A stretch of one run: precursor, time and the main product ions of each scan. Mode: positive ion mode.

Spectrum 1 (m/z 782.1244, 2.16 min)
peaks = [
    (144.081,100),
    (145.083,9),
    (146.087,3),
    (161.109,14),
    (622.029,18)
]

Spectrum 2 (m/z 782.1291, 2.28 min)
peaks = [
    (144.081,100),
    (145.084,16),
    (161.107,15),
    (622.032,21),
    (623.034,3)
]

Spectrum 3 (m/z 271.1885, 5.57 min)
peaks = [
    (88.077,28),
    (106.085,17),
    (256.262,66),
    (271.188,100)
]

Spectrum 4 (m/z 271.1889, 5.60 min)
peaks = [
    (88.076,8),
    (106.084,9),
    (121.105,4),
    (123.081,6),
    (256.263,14),
    (271.189,100)
]

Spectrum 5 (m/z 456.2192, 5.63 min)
peaks = [
    (130.066,8),
    (144.081,95),
    (145.087,5),
    (171.093,6),
    (184.087,14),
    (196.088,100),
    (197.089,11),
    (300.150,3),
    (313.145,75),
    (314.149,17),
    (327.163,16),
    (339.161,20),
    (340.165,10),
    (456.218,55)
]

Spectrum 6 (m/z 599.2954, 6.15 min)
peaks = [
    (144.081,14),
    (210.103,17),
    (339.162,18),
    (340.164,5),
    (456.219,100),
    (457.220,28),
    (458.221,5),
    (482.234,17),
    (483.243,5),
    (599.292,88)
]

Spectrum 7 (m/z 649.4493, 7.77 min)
peaks = [
    (110.074,2),
    (156.079,3),
    (175.117,2),
    (250.156,7),
    (268.169,3),
    (296.162,4),
    (314.171,6),
    (514.367,2),
    (515.376,3),
    (630.488,7),
    (631.491,3),
    (649.449,100)
]

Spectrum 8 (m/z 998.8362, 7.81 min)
peaks = [
    (490.403,19),
    (491.404,8),
    (509.444,100),
    (510.447,33),
    (511.448,7),
    (512.384,31),
    (513.389,6)
]

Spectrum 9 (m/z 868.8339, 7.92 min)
peaks = [
    (425.215,3),
    (446.411,100),
    (447.413,31),
    (448.417,6),
    (468.391,12)
]

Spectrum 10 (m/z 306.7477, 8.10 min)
peaks = [
    (107.050,4),
    (127.096,5),
    (131.071,19),
    (174.055,9),
    (202.087,100),
    (203.092,8),
    (219.114,46),
    (220.117,9),
    (227.085,3),
    (229.083,4),
    (236.139,10),
    (244.109,43),
    (245.114,10),
    (261.135,35),
    (278.163,17),
    (304.140,3)
]

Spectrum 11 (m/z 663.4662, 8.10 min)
peaks = [
    (123.041,1),
    (145.076,1),
    (193.084,1),
    (213.097,1),
    (239.094,1),
    (271.118,1),
    (323.150,1),
    (330.160,1),
    (331.159,1),
    (332.120,1),
    (468.391,1),
    (547.421,2),
    (661.481,1),
    (663.465,100)
]

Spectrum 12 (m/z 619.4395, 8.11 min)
peaks = [
    (137.061,1),
    (169.088,1),
    (191.067,1),
    (197.079,1),
    (235.131,1),
    (287.947,1),
    (290.928,1),
    (331.958,1),
    (332.945,1),
    (391.976,1),
    (393.968,2),
    (395.971,1),
    (413.982,1),
    (415.966,1),
    (455.981,1),
    (475.992,1),
    (477.992,4),
    (540.005,8),
    (541.008,2),
    (558.017,3),
    (616.495,1),
    (619.440,100)
]

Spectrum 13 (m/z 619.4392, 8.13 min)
peaks = [
    (122.070,1),
    (289.943,1),
    (311.939,1),
    (331.953,1),
    (351.963,1),
    (393.973,1),
    (413.981,1),
    (415.977,1),
    (455.987,1),
    (457.986,1),
    (475.989,1),
    (477.987,3),
    (540.005,7),
    (541.007,1),
    (558.023,2),
    (619.440,100)
]

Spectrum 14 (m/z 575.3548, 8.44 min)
peaks = [
    (95.086,4),
    (109.101,3),
    (120.011,10),
    (122.027,57),
    (151.984,60),
    (152.985,3),
    (153.980,6),
    (153.999,11),
    (178.000,12),
    (195.026,15),
    (241.032,100),
    (242.035,9),
    (243.028,9),
    (333.317,9),
    (335.332,10),
    (367.303,8),
    (391.301,3),
    (420.347,10),
    (454.335,23),
    (455.339,7),
    (456.351,12),
    (575.355,17)
]

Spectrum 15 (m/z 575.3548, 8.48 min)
peaks = [
    (95.086,4),
    (109.101,3),
    (120.011,10),
    (122.027,56),
    (151.983,62),
    (153.979,4),
    (153.999,10),
    (178.000,11),
    (195.026,11),
    (241.032,100),
    (242.034,8),
    (243.028,7),
    (333.316,9),
    (335.332,12),
    (367.303,8),
    (391.305,4),
    (408.334,4),
    (420.348,8),
    (454.335,19),
    (455.339,6),
    (456.348,11),
    (575.356,16)
]

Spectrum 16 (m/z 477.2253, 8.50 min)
peaks = [
    (84.082,14),
    (91.054,3),
    (111.117,14),
    (130.086,9),
    (147.113,3),
    (171.006,3),
    (279.063,81),
    (280.066,13),
    (389.172,19),
    (390.181,5),
    (477.226,100)
]

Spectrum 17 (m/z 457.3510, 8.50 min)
peaks = [
    (91.054,18),
    (92.058,1),
    (111.118,6),
    (129.129,1),
    (131.084,1),
    (137.063,1),
    (145.102,1),
    (149.024,3),
    (179.109,1),
    (193.082,1),
    (199.170,1),
    (211.096,1),
    (237.109,1),
    (261.134,1),
    (457.352,100)
]

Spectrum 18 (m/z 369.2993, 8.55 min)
peaks = [
    (84.084,4),
    (144.081,18),
    (145.085,4),
    (181.084,5),
    (209.078,4),
    (369.299,100)
]

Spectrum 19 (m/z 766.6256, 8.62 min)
peaks = [
    (121.061,2),
    (197.081,2),
    (209.078,2),
    (235.055,14),
    (353.150,2),
    (368.294,47),
    (369.297,10),
    (370.297,2),
    (382.314,4),
    (383.313,2),
    (407.204,1),
    (439.370,4),
    (748.599,2),
    (749.594,4),
    (766.623,100)
]

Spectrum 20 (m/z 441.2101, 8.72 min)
peaks = [
    (88.076,31),
    (95.060,53),
    (109.062,31),
    (112.086,40),
    (123.043,38),
    (137.058,100),
    (164.082,31),
    (193.081,37),
    (197.082,31),
    (309.168,59),
    (439.199,35),
    (439.442,31)
]

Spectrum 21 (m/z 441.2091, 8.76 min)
peaks = [
    (95.060,94),
    (109.102,35),
    (112.088,99),
    (123.043,57),
    (137.059,34),
    (137.095,33),
    (179.109,34),
    (181.085,39),
    (183.064,31),
    (193.083,58),
    (209.082,36),
    (223.099,29),
    (237.111,56),
    (295.157,29),
    (392.426,100),
    (393.425,60),
    (438.426,42),
    (439.242,32),
    (439.427,67)
]

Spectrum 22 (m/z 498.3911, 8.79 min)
peaks = [
    (120.081,85),
    (123.039,38),
    (137.061,47),
    (137.097,35),
    (143.112,31),
    (159.070,31),
    (163.072,42),
    (166.087,76),
    (181.083,37),
    (193.084,30),
    (194.090,34),
    (209.081,62),
    (223.092,41),
    (237.111,100),
    (251.130,38),
    (255.122,36),
    (293.171,35),
    (295.112,37),
    (311.150,45),
    (423.202,37),
    (434.354,54)
]

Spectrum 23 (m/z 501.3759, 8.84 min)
peaks = [
    (120.069,4),
    (123.042,12),
    (137.059,5),
    (144.082,4),
    (166.053,15),
    (183.061,4),
    (195.095,5),
    (225.072,3),
    (231.100,5),
    (237.107,5),
    (291.158,3),
    (311.150,7),
    (353.194,5),
    (434.362,16),
    (435.356,9),
    (458.394,4),
    (499.237,4),
    (501.377,100)
]

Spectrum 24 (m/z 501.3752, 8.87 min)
peaks = [
    (116.070,5),
    (123.044,7),
    (137.058,3),
    (138.062,4),
    (149.028,7),
    (166.055,9),
    (177.091,5),
    (181.084,4),
    (193.084,3),
    (197.079,3),
    (209.076,3),
    (221.118,5),
    (434.364,12),
    (435.362,9),
    (458.397,6),
    (501.375,100)
]

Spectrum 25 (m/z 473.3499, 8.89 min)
peaks = [
    (117.072,3),
    (121.067,4),
    (123.043,4),
    (144.081,100),
    (145.084,8),
    (197.077,3),
    (251.050,3),
    (471.363,4),
    (473.347,46)
]

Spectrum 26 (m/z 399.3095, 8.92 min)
peaks = [
    (112.085,6),
    (209.078,10),
    (399.309,100)
]

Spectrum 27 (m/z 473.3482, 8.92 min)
peaks = [
    (111.082,6),
    (121.068,13),
    (137.098,7),
    (144.081,10),
    (145.084,7),
    (197.078,6),
    (209.078,7),
    (471.333,13),
    (473.347,100)
]

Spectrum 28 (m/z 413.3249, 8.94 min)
peaks = [
    (84.084,5),
    (123.043,10),
    (123.081,8),
    (223.098,6),
    (413.323,100)
]

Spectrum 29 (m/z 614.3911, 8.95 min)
peaks = [
    (123.041,12),
    (123.082,9),
    (124.049,7),
    (181.013,9),
    (201.066,19),
    (216.051,10),
    (217.034,11),
    (218.092,9),
    (219.080,9),
    (221.118,8),
    (223.101,8),
    (232.071,21),
    (234.061,15),
    (237.110,8),
    (244.072,100),
    (245.076,12),
    (261.098,8),
    (262.059,21),
    (278.052,16),
    (280.066,43),
    (352.360,22),
    (595.419,21)
]

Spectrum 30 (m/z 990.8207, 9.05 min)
peaks = [
    (113.070,6),
    (115.086,3),
    (129.067,4),
    (130.051,5),
    (147.077,4),
    (159.077,65),
    (160.080,4),
    (176.104,3),
    (335.331,13),
    (336.332,3),
    (475.387,5),
    (481.400,10),
    (482.401,3),
    (493.401,100),
    (494.404,33),
    (495.406,6),
    (510.427,22),
    (511.429,5)
]

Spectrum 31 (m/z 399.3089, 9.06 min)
peaks = [
    (91.054,14),
    (93.073,6),
    (105.070,9),
    (109.101,11),
    (117.071,13),
    (119.083,7),
    (124.050,9),
    (129.072,6),
    (133.104,10),
    (135.119,7),
    (139.075,6),
    (144.082,10),
    (145.104,18),
    (147.122,8),
    (156.137,9),
    (158.105,7),
    (159.118,13),
    (183.067,7),
    (207.099,6),
    (209.079,12),
    (239.089,6),
    (399.311,100)
]

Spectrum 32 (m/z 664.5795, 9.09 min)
peaks = [
    (95.061,6),
    (112.087,5),
    (126.066,18),
    (219.174,52),
    (220.177,8),
    (283.039,12),
    (311.039,3),
    (312.021,7),
    (329.045,7),
    (446.411,100),
    (447.413,26),
    (448.413,4),
    (460.387,4),
    (664.580,12)
]

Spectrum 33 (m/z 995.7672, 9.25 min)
peaks = [
    (149.027,5),
    (166.054,100),
    (167.056,5),
    (168.048,3),
    (390.375,5),
    (436.379,75),
    (437.382,23),
    (482.367,9),
    (483.369,3),
    (500.378,79),
    (501.381,24),
    (502.383,4),
    (518.379,4),
    (522.364,4)
]

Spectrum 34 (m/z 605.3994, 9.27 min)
peaks = [
    (138.038,5),
    (166.032,25),
    (178.033,6),
    (191.042,5),
    (192.048,27),
    (193.055,6),
    (206.028,9),
    (208.044,7),
    (209.076,6),
    (210.057,6),
    (223.055,10),
    (225.069,4),
    (236.038,7),
    (252.032,9),
    (253.064,23),
    (254.049,100),
    (255.053,11),
    (256.045,6),
    (269.059,19),
    (271.075,47),
    (272.080,6),
    (289.086,20)
]

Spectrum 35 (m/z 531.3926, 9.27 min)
peaks = [
    (109.101,10),
    (123.042,31),
    (137.057,10),
    (139.075,10),
    (151.084,100),
    (152.068,33),
    (154.054,10),
    (165.055,12),
    (177.069,22),
    (193.088,9),
    (194.065,8),
    (194.095,12),
    (197.090,96),
    (198.093,10),
    (200.058,19),
    (209.077,11),
    (223.098,9),
    (253.148,9),
    (329.160,9),
    (490.466,19),
    (529.416,67)
]

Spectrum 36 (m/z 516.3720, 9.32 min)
peaks = [
    (123.043,10),
    (136.042,35),
    (137.056,3),
    (179.068,3),
    (181.087,4),
    (182.048,100),
    (183.053,10),
    (184.047,4),
    (193.087,5),
    (195.096,4),
    (197.078,6),
    (209.079,5)
]

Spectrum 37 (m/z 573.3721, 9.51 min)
peaks = [
    (123.043,5),
    (166.034,3),
    (178.032,4),
    (181.085,4),
    (182.081,4),
    (193.044,44),
    (194.044,4),
    (195.059,4),
    (195.100,4),
    (197.079,6),
    (222.022,18),
    (237.111,4),
    (239.050,100),
    (240.053,11),
    (241.045,5),
    (571.434,4),
    (573.371,28)
]

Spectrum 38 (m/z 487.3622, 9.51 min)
peaks = [
    (101.058,2),
    (110.071,4),
    (113.061,2),
    (156.076,11),
    (181.081,4),
    (193.085,3),
    (195.100,2),
    (197.079,3),
    (209.077,5),
    (237.110,2),
    (268.129,2),
    (283.114,4),
    (323.147,2),
    (431.234,2),
    (444.383,3),
    (485.242,3),
    (485.332,2),
    (487.360,100)
]

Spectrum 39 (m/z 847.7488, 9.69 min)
peaks = [
    (90.055,64),
    (317.320,5),
    (335.331,29),
    (336.335,7),
    (378.373,4),
    (406.370,3),
    (424.379,100),
    (425.382,31),
    (426.385,4)
]

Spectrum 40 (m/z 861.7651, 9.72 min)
peaks = [
    (86.061,45),
    (87.045,3),
    (104.071,29),
    (335.333,8),
    (425.216,3),
    (438.395,100),
    (439.398,35),
    (440.402,6)
]

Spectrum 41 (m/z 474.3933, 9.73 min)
peaks = [
    (83.084,9),
    (88.110,12),
    (95.085,21),
    (119.085,9),
    (121.065,21),
    (123.042,33),
    (124.043,15),
    (137.053,10),
    (141.066,16),
    (144.078,23),
    (195.101,12),
    (197.078,25),
    (205.122,9),
    (255.113,9),
    (265.147,10),
    (296.294,9),
    (348.253,9),
    (387.323,11),
    (418.410,12),
    (436.412,12),
    (471.230,10),
    (474.397,100)
]

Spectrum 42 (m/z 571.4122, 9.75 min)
peaks = [
    (121.064,29),
    (123.042,100),
    (137.059,32),
    (146.059,30),
    (165.054,29),
    (174.054,55),
    (179.069,32),
    (179.106,36),
    (197.080,40),
    (202.051,28),
    (209.079,33),
    (211.094,33),
    (220.061,28),
    (237.110,34),
    (239.126,29),
    (251.090,35),
    (255.119,27),
    (323.146,27),
    (325.160,27),
    (383.207,28),
    (569.284,29),
    (569.434,28)
]

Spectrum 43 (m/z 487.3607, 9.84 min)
peaks = [
    (95.086,4),
    (102.054,4),
    (104.053,32),
    (106.050,6),
    (133.032,51),
    (134.035,5),
    (135.027,6),
    (137.058,18),
    (150.059,88),
    (151.062,7),
    (152.054,9),
    (181.086,4),
    (390.374,3),
    (436.383,23),
    (437.383,10),
    (438.382,3),
    (485.397,4),
    (487.360,100)
]

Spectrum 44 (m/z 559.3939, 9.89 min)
peaks = [
    (166.034,4),
    (181.080,3),
    (208.043,90),
    (209.047,10),
    (210.043,5),
    (225.070,100),
    (226.073,11),
    (227.077,10),
    (557.450,8),
    (559.394,11)
]

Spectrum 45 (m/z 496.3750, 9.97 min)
peaks = [
    (116.073,6),
    (123.042,13),
    (124.046,8),
    (137.060,5),
    (144.081,19),
    (181.084,9),
    (193.086,12),
    (195.101,10),
    (197.078,6),
    (209.075,8),
    (211.094,5),
    (221.118,5),
    (237.110,17),
    (253.107,7),
    (267.119,6),
    (279.124,5),
    (295.148,8),
    (307.155,6),
    (494.360,18),
    (494.398,46),
    (494.568,5),
    (496.375,100)
]

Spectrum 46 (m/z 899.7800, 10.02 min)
peaks = [
    (116.071,36),
    (450.395,100),
    (451.398,30),
    (452.401,5)
]

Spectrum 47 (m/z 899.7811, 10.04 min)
peaks = [
    (116.071,39),
    (450.395,100),
    (451.399,30),
    (452.402,5)
]

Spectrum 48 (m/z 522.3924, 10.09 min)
peaks = [
    (86.100,9),
    (123.043,18),
    (132.103,43),
    (178.097,9),
    (181.084,20),
    (188.068,13),
    (191.068,9),
    (219.100,11),
    (223.094,12),
    (237.108,25),
    (265.139,8),
    (333.167,9),
    (335.139,8),
    (335.178,9),
    (351.181,9),
    (363.182,9),
    (407.211,8),
    (519.307,13),
    (519.356,25),
    (520.307,9),
    (520.376,15),
    (522.393,100)
]

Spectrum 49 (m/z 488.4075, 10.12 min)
peaks = [
    (123.041,1),
    (154.084,4),
    (155.088,1),
    (156.076,2),
    (193.083,1),
    (209.075,1),
    (211.095,1),
    (223.095,1),
    (305.155,1),
    (486.354,1),
    (488.407,100)
]

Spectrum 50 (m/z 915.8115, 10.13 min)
peaks = [
    (116.071,49),
    (132.102,4),
    (450.395,100),
    (451.398,32),
    (452.402,6),
    (472.377,3)
]

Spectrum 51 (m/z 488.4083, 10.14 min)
peaks = [
    (110.072,3),
    (121.066,2),
    (123.044,4),
    (123.080,2),
    (137.061,4),
    (154.084,4),
    (156.077,2),
    (163.075,2),
    (197.077,2),
    (209.075,3),
    (237.120,2),
    (255.121,2),
    (283.119,2),
    (305.162,3),
    (359.216,2),
    (488.408,100)
]

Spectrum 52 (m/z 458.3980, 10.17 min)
peaks = [
    (123.043,11),
    (123.079,4),
    (137.059,4),
    (179.067,4),
    (183.067,6),
    (193.085,4),
    (197.080,10),
    (209.079,6),
    (210.081,5),
    (235.132,5),
    (237.113,6),
    (239.126,4),
    (255.120,4),
    (269.144,4),
    (270.137,4),
    (295.151,4),
    (325.155,3),
    (401.307,4),
    (458.399,100)
]

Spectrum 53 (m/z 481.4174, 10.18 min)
peaks = [
    (84.082,22),
    (123.043,32),
    (126.092,9),
    (144.082,100),
    (145.086,13),
    (163.079,10),
    (177.088,13),
    (179.069,12),
    (181.085,19),
    (193.085,13),
    (195.099,15),
    (209.078,14),
    (223.097,20),
    (235.094,8),
    (237.112,36),
    (253.112,10),
    (277.143,10),
    (279.117,10),
    (293.135,13),
    (309.166,10),
    (351.185,10),
    (479.252,12)
]

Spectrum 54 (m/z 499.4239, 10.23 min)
peaks = [
    (120.081,8),
    (121.083,1),
    (123.043,1),
    (164.081,1),
    (166.087,5),
    (167.090,1),
    (181.085,1),
    (195.099,1),
    (197.080,1),
    (209.081,1),
    (237.114,1),
    (267.118,1),
    (295.149,1),
    (497.243,1),
    (499.423,100)
]

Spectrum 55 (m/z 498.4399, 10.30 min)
peaks = [
    (120.081,13),
    (123.042,13),
    (137.059,7),
    (144.084,4),
    (148.077,5),
    (166.085,9),
    (179.069,7),
    (181.085,8),
    (197.079,4),
    (209.081,6),
    (221.116,6),
    (223.095,7),
    (235.131,4),
    (237.111,11),
    (237.144,3),
    (251.126,7),
    (253.107,6),
    (267.123,4),
    (279.155,3),
    (295.154,4),
    (325.163,4),
    (498.441,100)
]

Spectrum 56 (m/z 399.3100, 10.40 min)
peaks = [
    (399.308,100)
]

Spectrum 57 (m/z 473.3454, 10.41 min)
peaks = [
    (121.066,16),
    (125.107,15),
    (138.089,3),
    (392.395,2),
    (406.406,11),
    (407.404,3),
    (471.328,3),
    (473.346,100)
]

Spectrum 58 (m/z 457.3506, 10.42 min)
peaks = [
    (139.073,2),
    (165.051,2),
    (181.082,2),
    (197.080,3),
    (207.100,2),
    (237.110,2),
    (255.120,2),
    (455.330,2),
    (457.350,100)
]

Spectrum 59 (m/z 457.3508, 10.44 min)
peaks = [
    (121.061,2),
    (123.042,5),
    (137.057,3),
    (163.073,3),
    (179.067,2),
    (179.103,2),
    (182.089,2),
    (195.097,1),
    (197.079,4),
    (209.078,3),
    (221.113,2),
    (251.125,3),
    (253.141,2),
    (255.120,2),
    (267.120,2),
    (281.138,2),
    (323.147,2),
    (325.166,2),
    (420.423,3),
    (455.220,2),
    (455.337,4),
    (457.350,100)
]

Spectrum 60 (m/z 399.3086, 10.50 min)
peaks = [
    (121.062,2),
    (123.042,4),
    (137.059,2),
    (139.073,2),
    (179.068,2),
    (181.085,4),
    (183.061,2),
    (193.082,2),
    (207.106,2),
    (209.079,4),
    (211.093,4),
    (235.130,3),
    (237.109,3),
    (255.124,2),
    (267.112,2),
    (339.143,2),
    (399.309,100)
]

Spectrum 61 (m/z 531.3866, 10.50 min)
peaks = [
    (123.042,3),
    (181.083,1),
    (197.077,2),
    (209.079,1),
    (211.096,1),
    (283.113,1),
    (528.452,5),
    (529.267,2),
    (529.379,3),
    (529.459,29),
    (531.387,100)
]

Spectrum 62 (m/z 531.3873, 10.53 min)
peaks = [
    (123.042,2),
    (137.056,2),
    (144.082,2),
    (191.107,1),
    (193.086,2),
    (197.079,1),
    (209.081,1),
    (221.113,1),
    (249.112,1),
    (528.452,5),
    (529.370,2),
    (529.465,34),
    (531.387,100)
]

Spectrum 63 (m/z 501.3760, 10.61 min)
peaks = [
    (120.081,4),
    (121.061,2),
    (123.042,5),
    (144.080,2),
    (145.088,2),
    (166.088,2),
    (179.065,4),
    (179.105,2),
    (181.085,4),
    (193.086,2),
    (195.100,2),
    (197.080,2),
    (235.138,3),
    (237.111,4),
    (238.111,2),
    (255.118,2),
    (295.152,2),
    (365.194,2),
    (498.442,6),
    (499.374,2),
    (499.438,6),
    (501.376,100)
]

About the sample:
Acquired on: maXis
Run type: standard
Material: synthetic N-acyl amide mixture from C23:1 fatty acid
Method: LC-MS/MS positive mode, maXis Q-ToF
Dataset: Synthetic mixtures of acyl amides
Tags: acyl amides, lipid
